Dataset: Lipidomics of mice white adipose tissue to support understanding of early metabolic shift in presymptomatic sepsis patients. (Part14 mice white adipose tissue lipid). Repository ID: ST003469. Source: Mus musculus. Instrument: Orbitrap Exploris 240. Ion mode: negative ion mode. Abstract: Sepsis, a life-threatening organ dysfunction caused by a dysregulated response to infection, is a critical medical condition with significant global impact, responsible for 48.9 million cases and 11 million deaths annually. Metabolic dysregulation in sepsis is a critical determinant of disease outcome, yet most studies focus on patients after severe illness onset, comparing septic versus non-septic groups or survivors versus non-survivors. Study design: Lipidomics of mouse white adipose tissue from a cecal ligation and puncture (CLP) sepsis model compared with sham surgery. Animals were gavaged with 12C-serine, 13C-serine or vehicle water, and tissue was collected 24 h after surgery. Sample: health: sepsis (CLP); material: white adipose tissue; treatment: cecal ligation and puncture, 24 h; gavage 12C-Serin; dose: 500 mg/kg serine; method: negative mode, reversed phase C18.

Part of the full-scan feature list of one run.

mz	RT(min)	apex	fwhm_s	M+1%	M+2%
789.144	14.08	6.6e5	4	74	62
1207.260	14.08	6.5e5	3	62	43
1205.261	14.08	5.2e5	3	97	-
654.579	14.08	1.4e5	3	-	-
229.921	14.08	1.3e5	11	-	-
219.845	14.09	2.4e5	12	-	-
225.897	14.09	1.6e5	13	-	-
502.138	14.09	1.4e5	11	-	-
1415.156	14.11	1.6e5	9	-	-
263.889	14.11	1.3e5	11	-	-
720.371	14.12	3.0e5	3	43	-
1214.128	14.13	4.2e5	5	92	104
1270.071	14.13	3.0e5	5	92	84
1268.071	14.13	2.1e5	4	109	-
1152.199	14.14	4.7e5	6	-	-
1206.100	14.14	4.6e5	5	77	64
1151.194	14.14	3.9e5	7	-	-
1185.181	14.14	2.0e5	5	106	92
935.111	14.14	1.3e5	5	89	77
1150.137	14.15	7.8e5	3	59	43
1153.193	14.15	7.1e5	5	75	62
1229.204	14.15	6.0e5	6	116	110
1148.144	14.15	5.5e5	3	105	-
1098.202	14.15	4.6e5	9	90	-
1204.099	14.15	3.6e5	5	99	-
1140.108	14.15	3.0e5	3	77	76
1180.206	14.15	2.8e5	4	69	40
1139.241	14.15	2.5e5	3	107	85
1138.108	14.15	1.7e5	3	97	-
239.949	14.15	1.3e5	13	-	-
205.840	14.16	2.7e5	11	-	-
261.892	14.17	2.4e5	10	-	-
207.837	14.17	2.3e5	11	-	-
1371.175	14.17	2.1e5	3	92	57
1345.161	14.17	1.8e5	6	84	59
1423.176	14.17	1.7e5	11	79	-
221.842	14.17	1.7e5	11	-	-
389.077	14.17	1.3e5	7	-	-
1243.238	14.18	4.4e5	4	90	74
1319.258	14.18	3.3e5	3	103	102
1242.238	14.18	3.3e5	3	-	-
1241.236	14.18	2.5e5	3	-	-
1362.210	14.18	1.8e5	3	-	-
1259.175	14.18	1.7e5	3	99	65
1364.210	14.18	1.5e5	3	-	-
1384.109	14.18	1.4e5	5	73	-
842.673	14.18	1.3e5	3	-	-
521.082	14.19	3.3e5	8	40	-
1144.205	14.20	1.4e5	3	-	-
1266.229	14.21	6.7e5	8	-	-
1145.097	14.21	3.6e5	7	94	93
1179.178	14.21	3.5e5	5	40	-
1269.229	14.21	3.2e5	8	-	-
1101.192	14.21	2.8e5	9	77	70
1426.187	14.21	2.3e5	5	75	-
1438.163	14.21	2.0e5	6	-	-
644.850	14.21	1.7e5	5	-	-
1474.122	14.21	1.5e5	5	129	-
205.988	14.21	1.3e5	31	-	-
1073.166	14.21	1.3e5	5	-	-
241.057	14.23	9.1e5	3	-	-
1025.251	14.23	7.3e5	3	78	92
1347.324	14.23	7.1e5	4	125	-
1189.239	14.23	6.5e5	5	110	95
1353.190	14.23	5.7e5	12	-	-
1101.271	14.23	4.5e5	3	45	49
1322.535	14.23	4.5e5	3	-	-
1462.195	14.23	3.9e5	6	-	-
1293.227	14.23	3.6e5	10	-	-
1439.167	14.23	3.1e5	5	106	80
1336.304	14.23	3.0e5	5	64	-
790.144	14.23	2.6e5	4	-	-
1334.304	14.23	2.5e5	3	84	-
876.146	14.23	2.5e5	4	-	-
951.234	14.23	2.4e5	3	-	-
952.234	14.23	2.4e5	5	-	-
1297.222	14.23	2.4e5	10	-	-
877.140	14.23	2.3e5	3	-	-
514.893	14.23	2.3e5	4	-	-
609.557	14.23	1.9e5	13	-	-
1058.244	14.23	1.9e5	4	-	-
1464.194	14.23	1.8e5	6	74	-
421.226	14.23	1.6e5	12	-	-
227.496	14.23	1.5e5	3	-	-
1434.323	14.23	1.5e5	4	115	-
507.121	14.23	1.5e5	8	-	-
1437.181	14.23	1.4e5	4	-	-
1472.228	14.23	1.3e5	4	-	-
1355.305	14.23	1.2e5	8	115	-
1254.213	14.23	1.2e5	12	-	-
203.087	14.24	8.5e5	4	-	-
1356.190	14.24	5.1e5	13	79	49
678.604	14.24	4.9e5	4	45	-
1099.271	14.24	3.8e5	4	94	-
203.074	14.24	2.9e5	5	-	-
953.233	14.24	2.6e5	3	-	-
970.191	14.24	1.7e5	8	-	-
1490.224	14.24	1.6e5	4	-	-
368.889	14.24	1.4e5	80	-	-
1376.248	14.24	1.4e5	3	-	-
804.197	14.24	1.3e5	5	-	-
1420.246	14.25	8.7e5	6	105	-
445.085	14.25	2.6e5	3	-	-
1129.264	14.25	2.4e5	5	102	105
1408.183	14.25	2.2e5	5	74	-
201.071	14.25	1.9e5	4	-	-
927.677	14.26	8.2e5	5	55	23
1461.198	14.26	3.5e5	10	-	-
995.665	14.26	3.2e5	4	59	-
1463.198	14.26	2.9e5	7	-	-
849.661	14.26	2.3e5	4	-	-
1425.246	14.26	2.1e5	3	-	-
1063.652	14.26	1.6e5	5	-	-
876.681	14.26	1.5e5	4	-	-
917.649	14.26	1.4e5	4	-	-
1378.250	14.26	1.3e5	8	-	-
299.002	14.28	1.3e5	13	-	-
1309.185	14.29	1.0e6	21	-	-
1307.185	14.29	7.8e5	13	-	-
1311.187	14.29	6.2e5	12	-	-
1161.165	14.29	5.7e5	5	54	28
685.543	14.29	5.2e5	4	42	-
766.401	14.29	4.0e5	3	48	81
756.372	14.29	3.8e5	3	42	100
1364.210	14.29	3.4e5	5	-	-
1370.156	14.29	2.9e5	33	105	-
1284.197	14.29	2.3e5	5	-	-
1444.249	14.29	2.2e5	3	87	77
221.025	14.29	2.0e5	30	-	-
757.504	14.29	1.9e5	3	-	-
239.949	14.29	1.9e5	10	-	-
225.897	14.29	1.8e5	12	-	-
1443.243	14.29	1.5e5	2	-	-
1431.119	14.29	1.5e5	8	75	42
776.429	14.29	1.4e5	3	-	-
760.368	14.29	1.2e5	3	-	-
1159.167	14.30	1.2e6	5	-	-
1355.190	14.30	7.0e5	12	-	-
872.683	14.30	3.9e5	4	58	16
875.145	14.30	2.3e5	10	-	-
1429.115	14.30	2.3e5	18	-	-
1326.199	14.30	1.8e5	6	118	100
1313.199	14.30	1.8e5	17	62	35
1366.212	14.30	1.6e5	10	-	-
684.546	14.30	1.5e5	3	-	-
1089.126	14.30	1.2e5	5	86	-
893.155	14.31	3.7e5	7	88	70
1415.148	14.31	2.8e5	4	88	49
1143.206	14.31	1.8e5	4	75	85
803.106	14.31	1.5e5	6	65	-
1482.143	14.31	1.4e5	6	98	81
210.950	14.31	1.2e5	11	-	-
1276.213	14.32	9.5e5	4	101	-
1286.244	14.32	3.0e5	3	111	-
1185.325	14.32	2.1e5	3	114	60
1266.177	14.33	1.1e6	3	99	-
1257.287	14.33	8.2e5	4	99	106
1258.152	14.33	5.9e5	5	80	87
1256.152	14.33	3.5e5	4	85	-
743.603	14.34	1.3e5	3	-	-
1307.275	14.36	1.9e5	6	122	-
1282.113	14.37	1.3e5	4	69	96
1345.160	14.38	2.3e5	15	-	-
229.921	14.38	1.3e5	10	-	-
1423.173	14.39	3.8e5	14	-	-
221.842	14.39	1.7e5	10	-	-
1343.160	14.39	1.4e5	17	-	-
207.837	14.40	2.4e5	6	-	-
261.892	14.40	2.2e5	7	-	-
215.868	14.40	1.6e5	8	-	-
682.591	14.41	6.9e5	4	60	42
709.609	14.41	5.4e5	4	45	12
1421.173	14.41	2.3e5	11	127	-
219.845	14.41	2.2e5	12	-	-
760.607	14.41	2.1e5	4	57	-
781.507	14.41	1.7e5	3	68	39
771.478	14.41	1.6e5	3	60	80
263.889	14.41	1.4e5	10	-	-
1424.174	14.42	3.3e5	11	73	-
205.840	14.42	2.6e5	7	-	-
1444.077	14.42	1.8e5	6	76	-
1373.170	14.42	1.4e5	13	61	-
502.138	14.42	1.4e5	7	-	-
656.575	14.43	2.6e5	4	40	43
1346.159	14.43	2.1e5	9	80	54
666.604	14.44	8.3e5	4	47	13
856.687	14.44	2.5e5	4	42	-
1301.246	14.44	2.3e5	3	99	106
1344.162	14.44	1.8e5	14	-	-
1225.226	14.44	1.5e5	5	121	92
1098.202	14.45	7.3e5	4	91	74
1489.230	14.45	6.6e5	6	-	-
1481.202	14.45	3.9e5	6	-	-
1266.233	14.45	1.5e5	8	90	96
1308.185	14.46	1.0e6	7	-	-
240.058	14.46	9.1e5	4	11	-
1310.186	14.46	8.6e5	8	-	-
387.097	14.46	8.5e5	4	37	-
1189.246	14.46	8.1e5	4	85	65
1187.253	14.46	6.7e5	4	98	-
1097.201	14.46	6.3e5	3	-	-
1312.200	14.46	4.6e5	16	-	-
1369.152	14.46	3.5e5	6	-	-
743.139	14.46	3.3e5	7	62	-
446.906	14.46	2.6e5	44	-	-
1118.214	14.46	2.4e5	5	-	-
1085.129	14.46	2.3e5	7	-	-
1223.131	14.46	2.2e5	7	-	-
582.880	14.46	1.9e5	8	-	-
803.196	14.46	1.5e5	4	80	44
650.867	14.46	1.4e5	12	-	-
876.147	14.46	1.4e5	5	-	-
1492.233	14.46	1.3e5	5	-	-
372.901	14.46	1.3e5	18	-	-
1463.332	14.48	1.1e6	5	122	-
1354.194	14.48	6.3e5	4	-	-
241.056	14.48	6.0e5	4	-	-
203.087	14.48	6.0e5	3	-	-
1101.272	14.48	6.0e5	4	56	37
1421.346	14.48	5.3e5	4	137	-
1100.273	14.48	5.0e5	4	-	-
1099.273	14.48	4.5e5	4	-	-
298.047	14.48	4.2e5	3	-	-
965.194	14.48	4.2e5	5	-	-
966.194	14.48	4.1e5	5	89	63
1174.293	14.48	3.5e5	4	90	53
1027.249	14.48	2.8e5	3	70	-
1173.290	14.48	2.6e5	4	-	-
440.888	14.48	2.3e5	7	-	-
1396.124	14.48	2.2e5	3	-	-
299.044	14.48	1.8e5	3	-	-
1025.253	14.48	1.7e5	4	98	-
877.216	14.48	1.7e5	4	88	73
875.144	14.48	1.5e5	4	-	-
201.071	14.48	1.5e5	5	-	-
1254.218	14.48	1.4e5	7	61	-
729.178	14.48	1.4e5	5	54	-
576.863	14.48	1.3e5	7	-	-
424.911	14.48	1.3e5	6	-	-
1234.256	14.49	6.5e5	4	98	68
1293.225	14.49	6.0e5	11	-	-
1233.257	14.49	5.0e5	5	-	-
1340.265	14.49	3.0e5	6	82	43
1457.203	14.49	2.7e5	7	143	-
1498.265	14.49	2.3e5	5	-	-
203.074	14.49	2.1e5	4	-	-
1298.221	14.49	2.0e5	5	49	-
1445.239	14.49	1.9e5	6	-	-
1408.323	14.49	1.8e5	4	125	-
951.233	14.49	1.4e5	4	69	-
1488.231	14.50	9.9e5	6	-	-
1484.235	14.50	9.3e5	6	133	-
1474.207	14.50	8.2e5	6	140	-
1494.262	14.50	4.4e5	5	107	106
1490.229	14.50	4.3e5	6	56	-
1482.202	14.50	2.8e5	6	53	-
1443.232	14.50	1.6e5	5	-	-
692.619	14.51	9.1e5	3	44	-
683.594	14.51	1.6e5	3	-	-
709.610	14.52	2.0e5	3	-	-
219.845	14.55	2.4e5	10	-	-
205.840	14.56	2.1e5	9	-	-
1382.112	14.56	1.8e5	5	-	-
1361.210	14.57	3.8e5	7	134	-
1284.196	14.57	3.1e5	9	120	-
1383.111	14.57	2.6e5	5	121	102
1283.193	14.57	2.4e5	15	-	-
207.837	14.57	2.1e5	10	-	-
261.892	14.57	2.0e5	9	-	-
1313.210	14.57	2.0e5	10	78	-
215.868	14.57	1.8e5	10	-	-
1374.080	14.57	1.5e5	5	84	62
229.921	14.57	1.5e5	9	-	-
221.842	14.57	1.4e5	10	-	-
1426.169	14.57	1.3e5	8	93	74
1158.168	14.59	1.1e6	7	115	-
1163.164	14.59	1.4e5	6	-	-
1234.257	14.61	8.1e5	5	102	66
1340.194	14.62	1.1e6	4	104	-
1332.171	14.62	7.0e5	4	88	87
1350.232	14.62	6.8e5	4	106	-
1233.257	14.62	6.4e5	5	-	-
1331.305	14.62	6.0e5	4	111	-
1330.173	14.62	3.4e5	5	126	-
1225.227	14.62	2.3e5	6	-	-
1360.260	14.62	2.3e5	3	-	-
1301.244	14.62	2.2e5	7	-	-
1356.236	14.62	2.0e5	3	37	-
1260.345	14.62	1.6e5	3	67	57
1117.210	14.62	1.4e5	5	-	-
1227.224	14.62	1.3e5	6	56	41
1315.210	14.62	1.3e5	8	60	47
1382.300	14.63	1.7e5	4	113	89
1097.201	14.64	3.6e5	7	106	92
1302.246	14.64	3.1e5	6	85	70
748.402	14.64	2.0e5	4	33	-
1026.163	14.64	1.9e5	9	99	63
1025.162	14.64	1.8e5	10	-	-
1223.228	14.64	1.5e5	6	118	-
1324.141	14.65	1.5e5	3	-	-
1486.354	14.69	1.1e6	4	130	-
297.047	14.69	1.0e6	3	-	-
1294.225	14.69	7.5e5	4	101	83
1293.225	14.69	5.6e5	4	-	-
680.619	14.69	4.6e5	4	45	-
240.059	14.69	4.4e5	3	-	-
298.046	14.69	2.1e5	3	-	-
951.234	14.69	1.9e5	3	78	75
1495.362	14.69	1.8e5	4	113	-
508.876	14.69	1.7e5	21	-	-
877.214	14.69	1.6e5	3	77	60
1482.343	14.69	1.6e5	3	129	-
1101.272	14.69	1.5e5	4	66	-
1367.158	14.69	1.3e5	12	-	-
1099.273	14.69	1.2e5	5	98	-
225.025	14.70	9.6e5	3	-	-
1398.237	14.70	9.3e5	11	106	100
1397.236	14.70	6.3e5	12	-	-
1174.290	14.70	4.4e5	4	98	83
203.087	14.70	3.9e5	4	-	-
241.057	14.70	3.9e5	3	-	-
1173.289	14.70	3.2e5	4	-	-
387.097	14.70	3.0e5	3	32	-
203.074	14.70	2.2e5	3	-	-
1312.187	14.70	1.7e5	3	-	-
1248.308	14.70	1.6e5	4	116	76
1470.611	14.70	1.6e5	3	-	-
299.044	14.70	1.4e5	3	-	-
1236.148	14.70	1.3e5	4	109	-
1463.220	14.70	1.2e5	10	-	-
1217.134	14.71	7.0e5	5	111	-
1220.133	14.71	6.1e5	5	-	-
743.139	14.73	4.8e5	7	74	60
1298.172	14.76	2.9e5	3	97	69
1296.170	14.76	1.7e5	3	100	-
1452.262	14.76	1.3e5	8	112	73
1306.206	14.77	1.4e5	3	-	-
1435.214	14.77	1.4e5	29	-	-
713.575	14.80	4.6e5	4	45	10
784.403	14.80	3.9e5	5	50	110
263.889	14.80	1.7e5	8	-	-
239.949	14.80	1.7e5	9	-	-
502.138	14.80	1.6e5	7	28	70
781.562	14.80	1.3e5	4	51	-
794.432	14.81	2.7e5	5	40	70
219.845	14.81	2.5e5	8	-	-
1441.191	14.81	2.4e5	21	-	-
261.892	14.81	2.4e5	7	-	-
221.842	14.81	1.7e5	8	-	-
229.921	14.81	1.5e5	8	-	-
1277.100	14.81	1.5e5	9	-	-
207.837	14.82	2.1e5	8	-	-
205.840	14.82	1.9e5	9	-	-
215.868	14.82	1.8e5	9	-	-
1302.246	14.83	3.3e5	8	96	85
1301.246	14.83	2.5e5	7	-	-
1173.289	14.83	1.9e5	4	108	88
1225.227	14.85	2.5e5	5	81	60
1223.227	14.85	1.5e5	7	109	-
1187.250	14.86	1.0e6	5	106	-
1414.222	14.86	8.1e5	3	107	-
1406.193	14.86	4.6e5	3	89	88
1424.250	14.86	4.4e5	3	126	-
1405.326	14.86	3.8e5	3	129	-
1097.200	14.86	3.8e5	7	103	107
1404.190	14.86	2.0e5	3	136	-
1434.291	14.86	1.4e5	3	89	91
1311.205	14.87	2.0e5	7	101	73
1440.193	14.88	2.3e5	21	-	-
1087.127	14.88	2.1e5	9	-	-
1456.317	14.88	1.3e5	3	114	77
1369.149	14.89	2.7e5	5	-	-
1439.193	14.89	1.6e5	23	-	-
1443.187	14.89	1.5e5	20	56	-
1367.147	14.89	1.3e5	4	-	-
313.078	14.90	9.4e5	4	22	12
224.027	14.90	6.3e5	3	6	-
297.047	14.90	5.8e5	4	-	-
225.025	14.90	4.8e5	3	-	-
298.047	14.90	1.3e5	3	-	-
951.233	14.90	1.2e5	5	91	71
1337.269	14.91	3.9e5	16	133	-
240.059	14.91	1.3e5	5	-	-
694.635	14.93	5.0e5	4	43	15
1442.190	14.93	1.8e5	21	-	-
684.607	14.93	1.5e5	4	56	43
1452.263	14.97	1.2e5	9	-	-
229.921	14.98	1.4e5	9	-	-
502.138	14.98	1.3e5	8	30	67
207.837	15.00	2.2e5	8	-	-
1098.202	15.00	2.2e5	4	83	-
261.892	15.00	2.1e5	8	-	-
215.868	15.00	1.6e5	8	-	-
221.842	15.00	1.4e5	8	-	-
1372.194	15.01	2.3e5	4	85	69
263.889	15.01	1.6e5	8	-	-
1370.199	15.01	1.4e5	3	111	-
205.840	15.02	2.3e5	8	-	-
219.845	15.02	2.1e5	9	-	-
1491.237	15.08	1.7e5	6	91	-
